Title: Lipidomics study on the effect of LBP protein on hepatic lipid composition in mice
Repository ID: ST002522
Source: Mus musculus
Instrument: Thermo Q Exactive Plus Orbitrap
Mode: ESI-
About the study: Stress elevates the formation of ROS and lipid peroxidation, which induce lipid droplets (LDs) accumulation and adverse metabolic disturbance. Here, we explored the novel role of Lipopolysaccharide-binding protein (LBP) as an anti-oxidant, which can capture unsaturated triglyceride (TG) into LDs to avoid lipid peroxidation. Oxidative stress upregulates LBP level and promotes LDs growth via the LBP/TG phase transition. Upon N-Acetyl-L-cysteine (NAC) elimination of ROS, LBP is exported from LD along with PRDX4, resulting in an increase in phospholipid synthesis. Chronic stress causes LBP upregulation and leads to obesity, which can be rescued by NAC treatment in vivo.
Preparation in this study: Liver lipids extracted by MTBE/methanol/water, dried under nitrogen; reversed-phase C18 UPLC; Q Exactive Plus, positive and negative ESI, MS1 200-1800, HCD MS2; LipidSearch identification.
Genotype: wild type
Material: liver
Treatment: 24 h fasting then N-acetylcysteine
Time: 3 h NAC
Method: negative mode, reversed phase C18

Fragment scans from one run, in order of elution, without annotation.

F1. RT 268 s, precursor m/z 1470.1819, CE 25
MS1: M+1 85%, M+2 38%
283.2641	100
284.2681	8
722.6013	6
723.5965	63
724.5988	6

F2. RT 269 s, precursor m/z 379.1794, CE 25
114.9330	12
146.9604	4
174.9554	100
242.9434	16
379.1803	64

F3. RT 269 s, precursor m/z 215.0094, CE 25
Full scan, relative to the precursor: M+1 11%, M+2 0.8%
214.9597	1
215.0093	100
215.0481	1
215.0573	1
215.1280	1

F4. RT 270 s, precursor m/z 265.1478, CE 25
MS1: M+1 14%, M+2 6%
96.9590	6
265.1477	100

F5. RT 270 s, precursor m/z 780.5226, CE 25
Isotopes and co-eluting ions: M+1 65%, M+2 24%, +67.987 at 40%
99.9248	13
115.9192	3
116.9272	3
157.9667	6
283.2638	26
301.2061	2
301.2433	3
386.2133	4
424.2285	5
440.2228	4
442.2396	3
466.2429	3
707.4919	16
780.5225	100

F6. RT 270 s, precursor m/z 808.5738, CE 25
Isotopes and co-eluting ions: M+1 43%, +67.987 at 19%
224.0581	4
255.2342	5
283.2643	100
284.2656	7
301.2250	6
602.1022	4
723.5959	58
724.5913	9
808.5771	64

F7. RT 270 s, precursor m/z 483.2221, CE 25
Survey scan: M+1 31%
115.9199	7
247.2240	3
278.9153	5
301.1995	4
301.2344	9
322.1399	3
483.2231	100

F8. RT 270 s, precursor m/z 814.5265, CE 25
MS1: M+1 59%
99.9248	38
115.9203	100
137.1255	25
141.1723	21
153.8430	23
160.8341	26
301.2322	29
440.2263	74
457.2279	90

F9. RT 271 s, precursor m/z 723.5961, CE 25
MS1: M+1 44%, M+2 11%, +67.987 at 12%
283.2641	100
284.2671	5
723.5963	40

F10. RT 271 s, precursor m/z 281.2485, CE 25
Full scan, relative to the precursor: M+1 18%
281.1759	1
281.2484	100
281.3214	1

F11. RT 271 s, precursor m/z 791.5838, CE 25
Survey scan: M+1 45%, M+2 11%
283.2640	100
284.2672	5
723.5963	85

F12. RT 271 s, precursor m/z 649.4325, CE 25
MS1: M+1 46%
110.9425	31
207.1388	32
255.2330	85
301.2201	100
556.0092	31

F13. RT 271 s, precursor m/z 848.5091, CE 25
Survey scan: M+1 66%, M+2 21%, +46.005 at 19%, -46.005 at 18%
99.9249	8
283.2633	14
424.2291	5
707.4924	9
780.5223	100

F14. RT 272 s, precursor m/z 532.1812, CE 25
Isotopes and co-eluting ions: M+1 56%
144.9720	27
196.1385	31
215.9195	74
227.1521	95
233.9301	100
301.2207	62
500.1943	58

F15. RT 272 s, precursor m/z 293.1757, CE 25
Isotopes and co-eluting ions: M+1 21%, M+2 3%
193.1589	7
220.1465	18
221.1543	69
236.1051	100
293.1779	61

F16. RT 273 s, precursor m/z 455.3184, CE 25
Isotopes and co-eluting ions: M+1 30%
113.9252	17
115.9196	5
170.9386	2
170.9588	3
174.9562	2
283.2641	53
284.2687	3
301.2313	3
423.1382	17
455.3188	100

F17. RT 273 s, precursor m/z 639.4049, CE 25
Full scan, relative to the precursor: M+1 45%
110.9448	36
203.7729	35
245.2709	37
281.2473	72
301.2286	100

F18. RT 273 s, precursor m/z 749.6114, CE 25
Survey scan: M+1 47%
118.0113	6
283.2637	93
301.2196	18
309.2794	100
414.1089	7
508.8240	7
553.0067	7
649.2193	8
749.6121	75

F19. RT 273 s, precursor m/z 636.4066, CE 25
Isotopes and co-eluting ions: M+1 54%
77.9835	26
98.0925	26
134.0698	29
241.8486	28
286.9769	25
355.1570	82
381.1730	100

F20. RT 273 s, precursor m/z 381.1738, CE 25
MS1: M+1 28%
99.9247	7
100.9326	1
115.9196	5
116.9275	23
337.1841	3
351.1624	2
369.1738	3
381.1738	100

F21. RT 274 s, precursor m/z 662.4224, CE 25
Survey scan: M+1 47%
116.9276	8
381.1741	100

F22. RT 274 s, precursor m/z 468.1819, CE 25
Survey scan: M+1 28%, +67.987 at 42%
77.8954	19
93.8866	20
99.9247	50
115.9196	72
116.9274	33
144.9224	50
175.9409	31
186.9940	20
204.2356	21
384.1973	31
412.1922	100
424.1928	80
455.1758	79
468.1831	58

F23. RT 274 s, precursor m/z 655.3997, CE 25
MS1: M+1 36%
163.1388	47
301.2324	100
554.9669	45

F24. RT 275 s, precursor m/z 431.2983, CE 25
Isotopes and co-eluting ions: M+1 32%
82.0626	66
94.0901	53
128.8476	62
153.9690	64
158.9780	100
180.7798	61
226.9654	88
399.1242	90
415.7606	70

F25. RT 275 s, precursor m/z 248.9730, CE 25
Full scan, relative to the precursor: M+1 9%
112.9846	11
154.9725	1
180.9118	1
248.9729	100

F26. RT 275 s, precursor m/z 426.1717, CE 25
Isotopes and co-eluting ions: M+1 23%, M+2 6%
99.9247	84
100.9324	5
115.9197	70
116.9275	19
141.9357	4
144.9225	30
228.9942	5
381.1740	100

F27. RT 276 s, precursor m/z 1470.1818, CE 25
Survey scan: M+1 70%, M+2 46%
283.2640	100
284.2675	8
722.5989	6
723.5963	75
724.6019	9

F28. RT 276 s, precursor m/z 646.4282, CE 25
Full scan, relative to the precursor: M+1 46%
99.9245	7
172.2209	3
197.2390	4
212.0111	4
227.9311	9
281.2478	11
301.2261	5
364.1711	62
426.7241	4
590.3046	4
646.4258	100

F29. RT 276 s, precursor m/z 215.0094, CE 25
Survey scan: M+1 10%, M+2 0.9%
214.9608	1
214.9701	1
215.0092	100
215.0479	1
215.0581	1
215.1271	1

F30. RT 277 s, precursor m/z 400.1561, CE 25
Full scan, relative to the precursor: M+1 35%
78.0383	26
99.9248	83
115.9197	85
116.9276	28
118.8992	42
144.9222	43
151.9517	23
228.7913	49
263.9360	27
301.2156	53
355.1589	100
364.1736	85

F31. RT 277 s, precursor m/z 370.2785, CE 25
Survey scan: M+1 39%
101.4910	26
104.6953	28
136.3294	31
301.2262	100

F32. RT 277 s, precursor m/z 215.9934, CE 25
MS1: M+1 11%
144.0080	2
215.9932	100

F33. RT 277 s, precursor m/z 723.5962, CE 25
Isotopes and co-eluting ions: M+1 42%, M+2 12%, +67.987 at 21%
283.2640	100
284.2673	4
723.5963	40

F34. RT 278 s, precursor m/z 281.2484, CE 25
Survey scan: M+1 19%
281.1758	1
281.2483	100
281.3193	1

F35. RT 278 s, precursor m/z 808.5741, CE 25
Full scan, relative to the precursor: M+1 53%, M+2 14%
103.8884	5
230.0402	8
283.2319	8
283.2643	100
723.5948	59
808.5750	66

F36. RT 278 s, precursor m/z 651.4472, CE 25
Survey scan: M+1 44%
112.9842	41
136.0324	37
229.2730	37
231.2408	49
248.2363	44
255.2333	100
580.8570	42

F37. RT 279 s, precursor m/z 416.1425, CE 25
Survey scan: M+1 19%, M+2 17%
106.1080	29
156.0788	28
301.2240	87
336.1477	32
350.7789	35
381.1741	100

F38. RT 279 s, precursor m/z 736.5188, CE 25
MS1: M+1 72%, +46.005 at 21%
80.4126	4
231.3675	6
736.5178	100

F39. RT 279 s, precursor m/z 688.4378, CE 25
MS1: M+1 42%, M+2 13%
99.9245	9
115.9201	7
116.9275	17
381.1736	100
381.2255	8
407.1894	90

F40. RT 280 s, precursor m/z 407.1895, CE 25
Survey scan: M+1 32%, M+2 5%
99.9247	17
115.9196	9
116.9274	23
139.0390	2
227.0641	2
301.2229	1
345.1888	2
363.1991	2
389.1765	1
395.1879	1
403.1577	5
407.1891	100

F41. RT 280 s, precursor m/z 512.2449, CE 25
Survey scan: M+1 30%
99.9246	100
189.9123	33
269.1786	38

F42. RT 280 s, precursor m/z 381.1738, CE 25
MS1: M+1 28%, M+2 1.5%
99.9246	8
100.9324	1
115.9196	6
116.9274	21
117.9351	1
337.1834	2
351.1620	2
369.1733	3
377.1432	1
381.1736	100

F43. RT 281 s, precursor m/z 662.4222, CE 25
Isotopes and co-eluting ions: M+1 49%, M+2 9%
116.9276	10
230.0956	4
355.1576	10
381.1739	100
407.1900	7

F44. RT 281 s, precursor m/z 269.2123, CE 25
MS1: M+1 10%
225.2222	5
269.2120	100

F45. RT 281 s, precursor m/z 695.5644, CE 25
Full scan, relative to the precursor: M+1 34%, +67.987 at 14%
78.9581	9
144.9174	9
175.0429	9
255.2331	100
283.2643	97
301.2086	14
301.2449	10
518.5513	11
573.9079	10
611.2856	9
695.5647	92

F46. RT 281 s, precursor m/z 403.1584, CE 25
99.9245	81
110.9401	23
112.9850	20
115.9194	74
116.9275	43
154.9319	32
198.9216	48
245.2065	21
266.9081	22
285.9071	20
354.2806	20
385.1426	23
403.1589	100

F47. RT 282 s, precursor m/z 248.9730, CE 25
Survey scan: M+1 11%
112.9845	8
180.9115	1
227.7688	1
248.9728	100

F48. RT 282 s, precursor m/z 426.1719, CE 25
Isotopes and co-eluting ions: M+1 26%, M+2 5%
99.9247	65
100.9322	7
115.9197	61
116.9274	13
118.8988	10
144.9226	29
301.2132	7
381.1739	100
390.1867	6

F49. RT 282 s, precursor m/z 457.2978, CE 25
83.0494	6
93.0481	5
99.9246	11
115.9197	100
116.9271	14
172.9535	16
174.9553	12
226.7392	12
283.2648	25
301.2389	9
304.9136	5
425.1377	26

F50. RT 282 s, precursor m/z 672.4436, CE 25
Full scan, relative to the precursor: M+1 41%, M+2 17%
99.9243	7
112.9853	4
136.9587	3
301.2004	7
301.2375	7
331.9022	4
364.1710	26
390.1870	29
397.1689	5
672.4431	100

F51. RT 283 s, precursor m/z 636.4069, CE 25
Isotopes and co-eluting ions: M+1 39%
108.9769	29
164.9233	37
301.2226	100
355.1569	50
381.1733	43

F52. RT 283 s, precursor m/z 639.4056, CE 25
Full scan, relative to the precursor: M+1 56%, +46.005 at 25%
227.2010	100
255.2321	68
261.7203	47
301.2227	92

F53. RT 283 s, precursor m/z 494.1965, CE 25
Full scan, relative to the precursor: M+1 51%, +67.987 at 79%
81.9695	60
110.9456	85
230.2799	75
297.2798	100
330.9037	61
366.1071	60
392.3588	82

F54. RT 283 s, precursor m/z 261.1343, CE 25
78.9656	14
90.9324	40
110.9385	16
125.0964	34
146.9227	40
187.0972	100
261.1324	69

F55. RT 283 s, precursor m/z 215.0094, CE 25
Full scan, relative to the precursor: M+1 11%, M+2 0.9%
214.9607	1
214.9703	1
215.0092	100
215.0480	1
215.0587	1
215.1278	1

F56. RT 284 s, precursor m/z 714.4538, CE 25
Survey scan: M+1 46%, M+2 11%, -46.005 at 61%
77.6544	9
99.5652	8
133.2840	9
141.7411	8
187.7392	8
279.2352	9
407.1897	100

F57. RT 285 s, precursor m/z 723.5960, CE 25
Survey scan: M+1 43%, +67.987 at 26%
283.2639	100
284.2689	5
723.5962	41

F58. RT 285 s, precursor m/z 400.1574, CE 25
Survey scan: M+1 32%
99.9248	69
115.9198	73
116.9273	23
144.9069	13
301.2169	23
355.1576	100
364.1704	33

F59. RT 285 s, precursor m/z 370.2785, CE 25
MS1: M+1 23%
99.9246	100
144.8968	47
301.2230	89

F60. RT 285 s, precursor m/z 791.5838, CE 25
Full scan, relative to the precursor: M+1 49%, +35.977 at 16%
88.8981	7
154.8013	6
232.0721	9
283.2647	100
309.1431	7
323.0063	7
476.9087	7
482.5568	8
723.5980	88

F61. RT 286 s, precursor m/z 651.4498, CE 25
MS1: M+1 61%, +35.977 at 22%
141.9548	42
255.2335	100
257.7771	43
348.9988	40
478.1998	49

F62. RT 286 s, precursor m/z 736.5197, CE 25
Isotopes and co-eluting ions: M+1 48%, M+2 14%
184.1230	1
184.1443	1
736.5186	100

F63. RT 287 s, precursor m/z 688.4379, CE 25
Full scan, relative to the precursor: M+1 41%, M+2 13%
115.9194	8
144.8972	7
193.1794	8
197.2304	9
301.2190	20
381.1742	100
407.1894	81
422.7832	8

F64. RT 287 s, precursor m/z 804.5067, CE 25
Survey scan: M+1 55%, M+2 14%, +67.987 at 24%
736.5194	100

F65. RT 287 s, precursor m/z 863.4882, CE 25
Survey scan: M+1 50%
197.2222	30
227.9961	24
281.2279	45
283.2435	46
325.2188	43
327.2328	100
438.1708	24
459.4209	24
467.1215	26
737.5223	44
863.4873	46

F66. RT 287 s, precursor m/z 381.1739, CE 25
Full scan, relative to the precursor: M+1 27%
99.9247	8
100.9248	1
100.9324	1
115.9197	5
116.9274	20
227.9610	1
337.1858	2
351.1630	2
363.1619	1
369.1736	3
381.1736	100

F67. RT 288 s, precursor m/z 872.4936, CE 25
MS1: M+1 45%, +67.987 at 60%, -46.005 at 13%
301.2312	6
736.5197	100

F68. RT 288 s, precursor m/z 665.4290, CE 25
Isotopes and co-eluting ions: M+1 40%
255.2327	100
301.2067	41
430.0745	34
456.0445	35
480.8248	34
656.0880	40

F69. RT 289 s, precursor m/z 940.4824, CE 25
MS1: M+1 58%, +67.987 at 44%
162.9800	4
168.1466	5
288.9062	5
493.5296	5
736.5176	100

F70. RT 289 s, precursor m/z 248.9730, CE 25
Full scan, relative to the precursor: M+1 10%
112.9846	6
154.9731	1
248.9728	100

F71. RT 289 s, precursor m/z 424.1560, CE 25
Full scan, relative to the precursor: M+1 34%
80.0190	8
99.9248	65
115.9196	71
116.9274	13
144.8982	12
144.9227	31
301.2204	32
339.3951	10
381.1740	100

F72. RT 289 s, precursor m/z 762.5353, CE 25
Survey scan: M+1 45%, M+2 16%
115.9200	1
158.9744	1
174.9552	1
201.7928	1
301.2118	1
762.5348	100

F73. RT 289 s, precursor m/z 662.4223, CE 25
86.9585	6
116.9277	16
120.9056	6
181.9568	6
228.0059	13
237.7423	9
301.2196	10
355.1601	19
381.1738	100
407.1891	18
414.3249	7

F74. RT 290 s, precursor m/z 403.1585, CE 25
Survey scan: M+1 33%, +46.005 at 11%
99.9248	86
110.9408	17
115.9201	55
116.9279	45
125.8680	19
198.9217	31
229.0015	19
301.2054	40
304.7829	21
403.1587	100

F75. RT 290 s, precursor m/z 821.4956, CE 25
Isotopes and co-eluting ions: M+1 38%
301.2295	9
316.2659	7
400.6872	9
736.5202	100
737.5197	29
775.2322	9
821.4926	50

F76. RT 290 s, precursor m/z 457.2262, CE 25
115.9198	100
138.9569	14
154.1285	15
174.9548	21
283.2653	25
366.7303	15
425.1349	39
452.3248	15
457.2228	19

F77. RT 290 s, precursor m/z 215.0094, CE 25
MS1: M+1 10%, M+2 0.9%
214.9597	1
215.0093	100
215.0483	1
215.0576	1
215.1275	1

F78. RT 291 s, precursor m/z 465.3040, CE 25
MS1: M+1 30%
91.9834	5
96.9592	8
161.8561	4
192.9284	5
301.2177	13
419.2361	5
465.2978	100

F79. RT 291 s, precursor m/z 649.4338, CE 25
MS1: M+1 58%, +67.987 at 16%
110.9401	55
122.1262	42
138.9675	36
144.9007	54
149.8880	41
151.9675	36
177.0379	39
227.8827	100
255.2339	84
301.2209	64
412.1808	47
523.9037	45
618.6389	39

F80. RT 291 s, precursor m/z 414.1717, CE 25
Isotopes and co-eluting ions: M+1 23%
99.9250	52
115.9201	72
301.2353	100
369.1751	70

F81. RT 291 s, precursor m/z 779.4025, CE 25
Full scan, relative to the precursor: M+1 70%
115.9195	100
157.1385	26
158.9744	87
168.0245	25
237.9962	30

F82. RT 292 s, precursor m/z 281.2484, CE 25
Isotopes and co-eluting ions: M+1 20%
234.9315	1
281.2483	100

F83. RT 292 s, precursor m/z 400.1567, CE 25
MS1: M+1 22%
78.9695	14
95.0110	19
99.9247	86
110.9295	23
115.9193	89
116.9271	18
118.8988	16
136.0398	15
144.9223	37
168.0292	17
227.0168	32
301.2169	31
355.1570	100

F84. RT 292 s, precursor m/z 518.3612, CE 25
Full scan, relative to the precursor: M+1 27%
77.0710	4
144.8914	5
160.1801	4
171.1898	4
196.0375	11
226.9909	12
260.0520	4
273.2482	4
301.2142	7
365.9087	4
518.3612	100

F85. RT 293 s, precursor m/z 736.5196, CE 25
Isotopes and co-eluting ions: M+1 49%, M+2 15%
184.1236	1
736.5191	100

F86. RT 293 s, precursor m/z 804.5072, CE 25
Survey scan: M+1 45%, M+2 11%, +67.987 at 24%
736.5196	100

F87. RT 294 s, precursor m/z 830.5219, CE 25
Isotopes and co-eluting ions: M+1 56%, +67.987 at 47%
75.9929	7
185.1351	8
279.2320	25
283.2647	16
376.8770	8
734.0410	8
762.5361	100
770.5672	17

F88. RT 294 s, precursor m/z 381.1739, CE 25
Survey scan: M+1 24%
99.9247	8
100.9246	1
115.9196	5
116.9275	22
301.2223	1
337.1842	2
351.1628	1
369.1713	3
381.1737	100

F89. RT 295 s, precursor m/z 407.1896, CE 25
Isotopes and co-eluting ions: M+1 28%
99.9246	22
115.9197	10
116.9276	23
168.1183	4
192.1130	3
301.2319	4
403.1589	5
407.1888	100

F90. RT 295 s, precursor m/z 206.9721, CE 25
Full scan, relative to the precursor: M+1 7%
118.9919	12
121.0283	5
162.9822	100
163.0033	4
163.0389	5
163.0753	7
163.1112	4
164.8943	4
206.9725	53

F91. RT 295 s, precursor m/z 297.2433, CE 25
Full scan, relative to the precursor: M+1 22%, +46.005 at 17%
81.0054	3
297.2429	100
